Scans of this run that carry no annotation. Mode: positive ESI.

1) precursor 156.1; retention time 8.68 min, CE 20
Major (50-100%): m/z 69.0	88.0	110.1	112.1

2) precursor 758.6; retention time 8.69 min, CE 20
Major (50-100%): m/z 184.1	758.6

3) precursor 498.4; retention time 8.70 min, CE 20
Minor (0-10%): m/z 86.1	105.1	185.1	313.3	478.3	479.3	498.4
Major (50-100%): m/z 104.1	184.1	496.3

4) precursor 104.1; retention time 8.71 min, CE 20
Major (50-100%): m/z 104.1

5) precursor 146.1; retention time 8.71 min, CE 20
Moderate (10-50%): m/z 144.1	146.1
Major (50-100%): m/z 82.1	100.1

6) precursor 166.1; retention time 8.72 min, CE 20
Moderate (10-50%): m/z 103.1	121.1
Major (50-100%): m/z 120.1

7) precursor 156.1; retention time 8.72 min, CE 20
Moderate (10-50%): m/z 112.1
Major (50-100%): m/z 69.0	88.0	110.1

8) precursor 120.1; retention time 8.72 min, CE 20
Moderate (10-50%): m/z 103.1	120.1
Major (50-100%): m/z 118.1

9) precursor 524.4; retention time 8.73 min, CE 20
Minor (0-10%): m/z 86.1	185.1	506.4
Moderate (10-50%): m/z 104.1	184.1	522.4
Major (50-100%): m/z 524.4

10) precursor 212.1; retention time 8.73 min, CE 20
Moderate (10-50%): m/z 72.1	90.1	123.0
Major (50-100%): m/z 212.1

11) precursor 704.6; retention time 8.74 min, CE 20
Minor (0-10%): m/z 185.1	701.6	702.6
Moderate (10-50%): m/z 704.6
Major (50-100%): m/z 184.1

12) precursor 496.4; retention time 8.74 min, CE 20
Minor (0-10%): m/z 86.1	105.1	185.1	313.3	478.3	479.3
Moderate (10-50%): m/z 104.1
Major (50-100%): m/z 184.1	496.3

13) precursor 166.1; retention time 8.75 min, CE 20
Minor (0-10%): m/z 79.1	93.1	104.1	107.1	121.1	131.1
Moderate (10-50%): m/z 103.1
Major (50-100%): m/z 120.1

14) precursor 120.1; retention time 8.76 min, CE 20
Moderate (10-50%): m/z 77.0	91.1	93.1	95.1	105.0	118.1
Major (50-100%): m/z 103.1	120.1

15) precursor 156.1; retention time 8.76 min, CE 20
Moderate (10-50%): m/z 70.0	81.0	156.1
Major (50-100%): m/z 69.0	88.0	110.1

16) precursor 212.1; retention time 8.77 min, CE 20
Moderate (10-50%): m/z 72.1	90.1	123.0	168.1
Major (50-100%): m/z 212.1

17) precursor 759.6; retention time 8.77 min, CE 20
Moderate (10-50%): m/z 759.6
Major (50-100%): m/z 184.1

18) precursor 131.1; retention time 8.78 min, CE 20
Moderate (10-50%): m/z 84.1	103.1
Major (50-100%): m/z 88.0

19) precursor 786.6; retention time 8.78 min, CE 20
Major (50-100%): m/z 184.1	784.6	786.6

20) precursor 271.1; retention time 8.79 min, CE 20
Major (50-100%): m/z 104.1

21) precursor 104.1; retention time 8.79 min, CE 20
Major (50-100%): m/z 103.1	104.1

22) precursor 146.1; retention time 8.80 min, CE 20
Moderate (10-50%): m/z 79.1	103.1	144.1	146.1
Major (50-100%): m/z 82.1	100.1

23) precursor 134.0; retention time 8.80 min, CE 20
Major (50-100%): m/z 88.0

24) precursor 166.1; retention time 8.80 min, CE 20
Minor (0-10%): m/z 79.1	93.1	107.1	121.1	131.1
Moderate (10-50%): m/z 103.1
Major (50-100%): m/z 120.1

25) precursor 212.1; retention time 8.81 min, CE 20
Moderate (10-50%): m/z 72.1	90.1	123.0	168.1
Major (50-100%): m/z 212.1

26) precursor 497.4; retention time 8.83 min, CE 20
Minor (0-10%): m/z 86.1	105.1	166.1	185.1	258.1	313.3	479.3
Moderate (10-50%): m/z 478.3
Major (50-100%): m/z 104.1	184.1	497.4

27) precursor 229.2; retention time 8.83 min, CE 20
Moderate (10-50%): m/z 70.1	121.1	142.1
Major (50-100%): m/z 229.2

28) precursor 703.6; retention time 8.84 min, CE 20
Minor (0-10%): m/z 185.1	701.6
Moderate (10-50%): m/z 703.6
Major (50-100%): m/z 184.1

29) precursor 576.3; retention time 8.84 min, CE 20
Minor (0-10%): m/z 167.1	576.3
Moderate (10-50%): m/z 120.1
Major (50-100%): m/z 166.1

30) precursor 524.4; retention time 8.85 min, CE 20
Minor (0-10%): m/z 86.1	105.1	166.1	185.1	258.1	506.4
Moderate (10-50%): m/z 104.1	184.1	522.4
Major (50-100%): m/z 524.4

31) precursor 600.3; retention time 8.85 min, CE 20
Minor (0-10%): m/z 600.3
Moderate (10-50%): m/z 120.1	167.1
Major (50-100%): m/z 166.1

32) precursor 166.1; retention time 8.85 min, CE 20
Minor (0-10%): m/z 79.1	93.1	107.1	121.1	131.1
Moderate (10-50%): m/z 103.1
Major (50-100%): m/z 120.1

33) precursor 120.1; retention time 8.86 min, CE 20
Minor (0-10%): m/z 92.1	94.1	95.1	102.1	104.1	118.1	118.1
Moderate (10-50%): m/z 77.0	91.1	93.1	105.0
Major (50-100%): m/z 103.1	120.1

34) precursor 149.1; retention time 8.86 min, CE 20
Minor (0-10%): m/z 93.1
Moderate (10-50%): m/z 79.1	104.1	105.0	107.1
Major (50-100%): m/z 103.1

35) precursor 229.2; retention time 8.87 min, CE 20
Moderate (10-50%): m/z 70.1	121.1	142.1
Major (50-100%): m/z 229.2

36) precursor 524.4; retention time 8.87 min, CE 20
Minor (0-10%): m/z 86.1	105.1	166.1	185.1	341.3	504.4	506.4	507.4
Moderate (10-50%): m/z 104.1	184.1	522.4
Major (50-100%): m/z 524.4

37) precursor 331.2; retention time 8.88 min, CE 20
Minor (0-10%): m/z 121.1	131.1	149.1
Moderate (10-50%): m/z 167.1
Major (50-100%): m/z 120.1	166.1

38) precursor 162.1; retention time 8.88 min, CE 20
Minor (0-10%): m/z 79.1	91.1	93.1	107.1	162.1
Moderate (10-50%): m/z 103.1
Major (50-100%): m/z 120.1

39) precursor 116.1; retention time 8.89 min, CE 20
Minor (0-10%): m/z 91.1	105.1	116.1
Moderate (10-50%): m/z 103.1
Major (50-100%): m/z 70.1

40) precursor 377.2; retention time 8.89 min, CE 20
Minor (0-10%): m/z 120.1	166.1	213.1	214.1
Major (50-100%): m/z 212.1

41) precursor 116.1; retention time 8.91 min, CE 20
Minor (0-10%): m/z 71.1	103.1	116.1
Major (50-100%): m/z 70.1

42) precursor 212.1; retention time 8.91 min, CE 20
Minor (0-10%): m/z 88.1	141.0	168.1
Moderate (10-50%): m/z 72.1	90.1	123.0
Major (50-100%): m/z 212.1

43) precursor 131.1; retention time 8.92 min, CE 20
Minor (0-10%): m/z 95.1	104.1
Moderate (10-50%): m/z 77.0	105.0
Major (50-100%): m/z 103.1

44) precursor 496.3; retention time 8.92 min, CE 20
Minor (0-10%): m/z 86.1	105.1	125.0	166.1	185.1	313.3	478.3	479.3
Major (50-100%): m/z 104.1	184.1	496.3

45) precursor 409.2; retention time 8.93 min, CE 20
Moderate (10-50%): m/z 116.1	120.1	244.1
Major (50-100%): m/z 166.1

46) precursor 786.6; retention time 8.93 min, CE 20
Minor (0-10%): m/z 166.1	185.1	783.6
Moderate (10-50%): m/z 212.1	784.6
Major (50-100%): m/z 184.1	786.6

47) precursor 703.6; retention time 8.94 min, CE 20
Minor (0-10%): m/z 185.1	701.6
Moderate (10-50%): m/z 703.6
Major (50-100%): m/z 184.1

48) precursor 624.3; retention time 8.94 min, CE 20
Moderate (10-50%): m/z 120.1
Major (50-100%): m/z 166.1

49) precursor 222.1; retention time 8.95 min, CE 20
Minor (0-10%): m/z 103.1
Moderate (10-50%): m/z 166.1
Major (50-100%): m/z 120.1

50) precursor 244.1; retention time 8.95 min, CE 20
Major (50-100%): m/z 84.0

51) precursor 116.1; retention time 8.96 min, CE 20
Minor (0-10%): m/z 71.1
Moderate (10-50%): m/z 116.1
Major (50-100%): m/z 70.1

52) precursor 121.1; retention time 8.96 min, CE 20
Minor (0-10%): m/z 65.0	92.1	102.1	104.1	106.1	118.1	119.1
Moderate (10-50%): m/z 77.0	91.1	93.1	95.1	105.0	121.1
Major (50-100%): m/z 103.1

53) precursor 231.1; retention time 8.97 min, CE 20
Minor (0-10%): m/z 117.1
Moderate (10-50%): m/z 70.1
Major (50-100%): m/z 116.1

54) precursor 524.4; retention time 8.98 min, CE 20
Minor (0-10%): m/z 86.1	105.1	117.1	185.1	258.1	506.4
Moderate (10-50%): m/z 116.1	184.1	522.4
Major (50-100%): m/z 104.1	524.4

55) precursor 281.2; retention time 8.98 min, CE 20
Minor (0-10%): m/z 117.1	120.1
Moderate (10-50%): m/z 70.1
Major (50-100%): m/z 116.1

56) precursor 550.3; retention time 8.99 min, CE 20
Minor (0-10%): m/z 117.1	548.3
Major (50-100%): m/z 116.1

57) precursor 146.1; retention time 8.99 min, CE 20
Moderate (10-50%): m/z 100.1	107.1
Major (50-100%): m/z 79.1	103.1

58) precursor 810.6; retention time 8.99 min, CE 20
Moderate (10-50%): m/z 808.6	810.6
Major (50-100%): m/z 116.1	184.1

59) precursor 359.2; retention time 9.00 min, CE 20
Minor (0-10%): m/z 117.1
Major (50-100%): m/z 116.1

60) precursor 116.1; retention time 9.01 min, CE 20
Minor (0-10%): m/z 71.1
Moderate (10-50%): m/z 116.1
Major (50-100%): m/z 70.1

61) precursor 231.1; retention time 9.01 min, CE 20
Minor (0-10%): m/z 117.1
Moderate (10-50%): m/z 70.1
Major (50-100%): m/z 116.1

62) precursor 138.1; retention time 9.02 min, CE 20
Major (50-100%): m/z 138.1

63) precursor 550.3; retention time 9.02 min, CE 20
Minor (0-10%): m/z 70.1	117.1	548.3
Major (50-100%): m/z 116.1

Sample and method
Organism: Homo sapiens
Mass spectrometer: Bruker Impact II QqTOF
Preparation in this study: Serum extracted with methanol and methyl tert-butyl ether, polar phase reconstituted in acetonitrile/water; HILIC (SeQuant ZIC-pHILIC) LC-MS/MS on Bruker Impact II QqTOF, data-dependent acquisition, positive mode.
Method: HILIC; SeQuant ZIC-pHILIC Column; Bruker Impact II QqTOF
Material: serum
Clinical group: compensated NAFLD-related cirrhosis
Sample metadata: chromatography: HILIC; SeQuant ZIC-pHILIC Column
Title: Cirrhosis-related metabolomics study
